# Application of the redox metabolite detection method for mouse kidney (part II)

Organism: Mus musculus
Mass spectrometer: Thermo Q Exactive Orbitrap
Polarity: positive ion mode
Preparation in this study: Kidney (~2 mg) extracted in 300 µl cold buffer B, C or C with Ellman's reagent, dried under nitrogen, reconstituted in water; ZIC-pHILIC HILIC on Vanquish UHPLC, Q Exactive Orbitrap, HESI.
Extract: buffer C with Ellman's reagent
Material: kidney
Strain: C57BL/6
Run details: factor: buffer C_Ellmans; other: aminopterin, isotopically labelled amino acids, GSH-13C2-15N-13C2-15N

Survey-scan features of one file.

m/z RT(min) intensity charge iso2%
160.097 6.98 4.3e5 - -
235.092 6.98 3.0e5 - -
274.085 6.98 3.0e5 - -
336.092 6.98 2.6e5 - -
200.068 6.98 2.4e5 - -
125.071 6.98 2.3e5 - -
198.124 6.98 1.1e5 - -
352.977 6.98 1.1e5 - -
374.959 6.98 8.6e4 - -
214.948 6.98 8.1e4 - -
424.201 6.98 7.9e4 - -
770.180 6.98 7.9e4 - -
170.077 6.98 7.2e4 - -
341.155 6.98 7.2e4 - -
203.139 6.98 7.1e4 - -
220.129 6.98 6.4e4 - -
128.071 6.98 6.2e4 - -
189.123 6.98 5.8e4 - -
175.071 7.01 6.3e5 - -
272.089 7.01 3.0e5 - -
321.123 7.01 2.6e5 - -
354.151 7.01 2.5e5 - -
129.102 7.01 2.0e5 - -
456.162 7.01 1.9e5 - -
302.160 7.01 1.5e5 - -
98.984 7.01 1.3e5 - -
170.105 7.01 9.1e4 - -
274.068 7.01 8.9e4 - -
254.970 7.01 8.5e4 - -
287.222 7.01 7.6e4 - -
103.050 7.03 1.8e5 - -
118.091 7.03 1.6e5 - -
170.033 7.03 1.3e5 - -
126.103 7.03 1.3e5 - -
170.151 7.03 1.1e5 - -
109.076 7.03 1.0e5 - -
243.170 7.03 9.8e4 - -
81.045 7.03 8.1e4 - -
277.058 7.03 7.1e4 - -
250.188 7.03 6.7e4 - -
352.171 7.06 3.6e5 - -
618.183 7.06 2.0e5 - -
399.251 7.06 1.4e5 - -
287.160 7.06 9.4e4 - -
289.206 7.06 7.6e4 - -
139.018 7.06 6.8e4 - -
318.154 7.06 6.3e4 - -
197.154 7.06 6.2e4 - -
230.122 7.06 5.8e4 - -
171.090 7.08 8.0e5 - -
177.087 7.08 7.7e5 - -
267.038 7.08 5.1e5 - -
395.097 7.08 3.6e5 1 48
733.256 7.08 3.2e5 1 -
192.074 7.08 2.8e5 - -
256.048 7.08 1.7e5 - -
230.139 7.08 1.5e5 - -
199.069 7.08 9.6e4 - -
223.049 7.08 7.7e4 - -
340.394 7.08 7.5e4 - -
211.169 7.08 7.2e4 - -
269.034 7.11 2.3e5 - -
311.164 7.11 2.1e5 - -
614.182 7.11 1.5e5 1 -
96.068 7.11 1.4e5 - -
77.091 7.11 1.3e5 - -
356.218 7.11 9.7e4 - -
208.093 7.11 9.1e4 - -
372.959 7.11 8.7e4 - -
339.176 7.11 7.7e4 - -
186.160 7.11 7.0e4 - -
324.192 7.11 6.5e4 - -
84.081 7.11 5.6e4 - -
170.117 7.13 1.0e5 - -
428.094 7.13 7.7e4 - -
103.039 7.13 7.3e4 - -
73.065 7.13 6.7e4 - -
170.101 7.16 3.0e5 - -
332.170 7.16 1.9e5 - -
128.953 7.16 1.3e5 - -
260.160 7.16 8.6e4 - -
162.050 7.16 7.6e4 - -
322.055 7.18 5.9e5 1 -
277.103 7.18 4.0e5 - -
176.092 7.18 2.5e5 - -
216.123 7.18 1.9e5 - -
384.187 7.18 1.1e5 - -
243.965 7.18 8.5e4 - -
147.047 7.18 8.2e4 - -
358.198 7.18 8.1e4 - -
323.102 7.18 8.1e4 - -
270.217 7.18 7.7e4 - -
232.170 7.18 7.0e4 - -
289.150 7.18 5.8e4 - -
138.049 7.21 6.7e5 - -
288.203 7.21 5.6e5 - -
268.104 7.21 4.5e5 - -
166.086 7.21 3.8e5 - -
145.050 7.21 3.2e5 - -
217.154 7.21 2.8e5 - -
